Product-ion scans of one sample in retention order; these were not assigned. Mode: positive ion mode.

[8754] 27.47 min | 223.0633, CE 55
strong (>30%): 57.5751 59.7913 65.6021 69.9009 80.3587 86.3573 88.6042 95.8031 114.4602 155.7787

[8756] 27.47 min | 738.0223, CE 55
strong (>30%): 53.3559 79.9859 88.8098 145.4396 162.1019 200.6256 353.5155 476.0801

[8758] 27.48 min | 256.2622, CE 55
strong (>30%): 90.9974 121.0638 189.1796 221.0724

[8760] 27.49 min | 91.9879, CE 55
strong (>30%): 52.4945 52.7368

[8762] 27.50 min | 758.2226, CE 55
strong (>30%): 210.2423 356.3373 411.3418 756.4669

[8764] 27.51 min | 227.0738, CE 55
strong (>30%): 64.1076 84.5008 189.2594

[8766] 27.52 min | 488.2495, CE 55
strong (>30%): 52.7071 53.9620 68.3653 121.9187 142.3585 257.4460 463.4070

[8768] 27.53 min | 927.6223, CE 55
strong (>30%): 67.0385 71.0781 196.9254 595.7523 667.7962 730.0252 841.2507

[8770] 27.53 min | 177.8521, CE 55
strong (>30%): 67.9341 86.5099 113.4599 121.0692

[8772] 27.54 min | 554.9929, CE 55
strong (>30%): 56.0136 71.0848 262.7171 364.0943 397.7202 447.4813 473.0999

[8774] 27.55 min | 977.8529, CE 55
strong (>30%): 238.1864 241.8941 302.7749 309.3673 322.7061 358.7277 822.5023

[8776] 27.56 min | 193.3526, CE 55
strong (>30%): 54.3858 68.3463 68.4335 91.1772 104.8850 110.6263 156.1349 171.9156

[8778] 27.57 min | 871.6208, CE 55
strong (>30%): 75.9689 107.1234 149.8688 240.9160 344.7100 432.6943

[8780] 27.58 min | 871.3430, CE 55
strong (>30%): 66.8822 75.6486 84.7534 96.6994 144.0960 165.6199 193.0406

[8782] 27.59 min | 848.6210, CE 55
strong (>30%): 59.9715 74.0974 163.1731 235.7735 313.7504 837.1417

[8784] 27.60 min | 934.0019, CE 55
strong (>30%): 155.0521 159.0908 469.8663 493.8853 893.1498

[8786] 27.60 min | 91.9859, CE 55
strong (>30%): 58.1667 80.5252

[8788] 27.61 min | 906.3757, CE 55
strong (>30%): 68.9874 134.8409 228.0868 331.2985 409.6896

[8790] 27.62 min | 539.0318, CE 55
strong (>30%): 55.9950 63.0593 241.8476 362.0216 400.7457 469.3593

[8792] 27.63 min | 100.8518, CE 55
strong (>30%): 55.6278 60.1641 81.9238 83.1871 86.9749 99.1795

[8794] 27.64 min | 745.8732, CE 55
strong (>30%): 78.9950 108.8708 116.8410 256.0312 304.2343 372.4525 652.3058 654.1013

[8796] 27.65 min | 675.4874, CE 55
strong (>30%): 64.9608 170.1520 212.9739 315.7094 579.0813

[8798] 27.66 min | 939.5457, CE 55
strong (>30%): 241.8563 448.3329 628.8820 740.0323 832.4219

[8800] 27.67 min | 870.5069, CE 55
strong (>30%): 97.0497 280.8207 345.2357 378.1407 417.3318 547.0444 685.5755

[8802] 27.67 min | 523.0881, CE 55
strong (>30%): 54.3334 54.5105 63.1624 66.7134 82.5547 83.8177 84.6564 95.5365 95.5422 95.6360 104.6103 121.6268 215.3072 241.2169 259.7112 383.3322

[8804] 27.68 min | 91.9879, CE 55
strong (>30%): 58.2108 82.8785

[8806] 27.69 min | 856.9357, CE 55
strong (>30%): 72.2687 145.1617 165.3055 206.4617 246.3019 316.0388 432.5424

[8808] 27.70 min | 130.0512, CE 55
strong (>30%): 73.1675 76.3315 82.8466 85.1893 123.4266

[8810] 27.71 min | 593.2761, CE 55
strong (>30%): 53.2864 65.5902 66.9643 82.5899 92.5982 131.9965 144.0217 237.6505

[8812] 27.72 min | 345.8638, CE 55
strong (>30%): 59.2708 63.3491 76.6258 95.8288 151.9754

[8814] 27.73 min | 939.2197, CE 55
strong (>30%): 71.9181 231.9612 344.8754 572.6918

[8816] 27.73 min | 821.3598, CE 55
strong (>30%): 80.8883 152.8854 173.8601 567.9752

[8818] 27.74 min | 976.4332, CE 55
strong (>30%): 165.1818 299.1287 328.8408 339.3324 854.7791 854.9579

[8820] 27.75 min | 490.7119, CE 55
strong (>30%): 65.0091 70.0814 99.0122 105.9877 132.8366 232.0571 344.7119 355.4142

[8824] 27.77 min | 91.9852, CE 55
strong (>30%): 75.5830 87.2945

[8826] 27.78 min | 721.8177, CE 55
strong (>30%): 56.0207 56.0457 63.0746 340.2643

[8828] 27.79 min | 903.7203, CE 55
strong (>30%): 148.9642 345.0895 354.1512 473.1852

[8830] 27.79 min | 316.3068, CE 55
strong (>30%): 62.6257 72.2606 109.7304 157.6169

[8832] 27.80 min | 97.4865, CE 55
strong (>30%): 50.7127 51.1033 52.6943 55.3905 90.8271

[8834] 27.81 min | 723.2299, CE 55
strong (>30%): 51.7436 57.1088 65.1830 76.0380 97.6214 175.4001 221.2084

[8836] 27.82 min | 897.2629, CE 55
strong (>30%): 67.8535 87.2588 127.2426 138.0522

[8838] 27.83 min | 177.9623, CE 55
strong (>30%): 55.1475 59.6520 62.2307 70.8612 83.8242 94.4435 98.3463 141.0126

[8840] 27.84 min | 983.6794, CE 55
strong (>30%): 274.1663 334.8320 338.6909 355.0660 396.3045 495.8286 799.9060

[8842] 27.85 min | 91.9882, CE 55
strong (>30%): 63.8195 77.1095

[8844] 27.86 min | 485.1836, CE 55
strong (>30%): 61.9959 76.1111 135.9188 310.0564

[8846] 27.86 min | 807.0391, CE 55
strong (>30%): 107.8564 128.8745 209.2040 236.0206 364.1810 475.7721 511.9704 601.3953

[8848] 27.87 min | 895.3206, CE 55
strong (>30%): 147.9063 261.1604 434.3121 712.3953 785.9470

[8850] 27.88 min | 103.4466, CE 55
strong (>30%): 59.5541 79.2582 91.8598

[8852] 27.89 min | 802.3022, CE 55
strong (>30%): 175.7844 220.9126 326.2504 394.6899

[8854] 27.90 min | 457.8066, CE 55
strong (>30%): 50.1834 91.0681 94.4493 111.4032 132.3711

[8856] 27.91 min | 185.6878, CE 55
strong (>30%): 57.1285 57.5309 66.7594 78.0965 79.6001 85.6252 130.5493

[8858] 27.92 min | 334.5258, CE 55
strong (>30%): 52.6945 53.0906 56.4174 59.7534 63.1822 72.7019 73.7894 78.2729 78.6340 80.6673 82.4656 161.9790

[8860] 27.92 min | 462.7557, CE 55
strong (>30%): 94.9756 250.2696 261.0417 283.1103 438.3321

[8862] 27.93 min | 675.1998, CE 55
strong (>30%): 60.9256 85.0028 111.1424 167.7981

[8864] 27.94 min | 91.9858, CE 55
strong (>30%): 66.3068 85.8661

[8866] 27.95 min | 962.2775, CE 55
strong (>30%): 71.7817 659.3015 783.2558

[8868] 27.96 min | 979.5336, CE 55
strong (>30%): 307.0642 399.2087 756.7928 874.6365 923.6279 959.2170

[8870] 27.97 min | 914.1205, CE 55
strong (>30%): 128.1138 140.9503 464.8600 540.2763 789.0684

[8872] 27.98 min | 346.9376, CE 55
strong (>30%): 52.2856 54.4063 55.3803 55.5215 62.6803 96.8957 99.0962

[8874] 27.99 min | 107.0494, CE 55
strong (>30%): 78.9826

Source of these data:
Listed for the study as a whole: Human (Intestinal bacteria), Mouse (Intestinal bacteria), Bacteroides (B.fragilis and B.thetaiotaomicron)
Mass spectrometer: Thermo Q-Exactive HF
Preparation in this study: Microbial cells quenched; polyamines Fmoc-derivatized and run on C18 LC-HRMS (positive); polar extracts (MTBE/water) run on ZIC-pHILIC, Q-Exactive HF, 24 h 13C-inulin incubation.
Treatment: 13C-labelled inulin tracer
Time: 24 h
Method: Fmoc-derivatization-LC-HRMS
Material: culture medium supernatant
Project: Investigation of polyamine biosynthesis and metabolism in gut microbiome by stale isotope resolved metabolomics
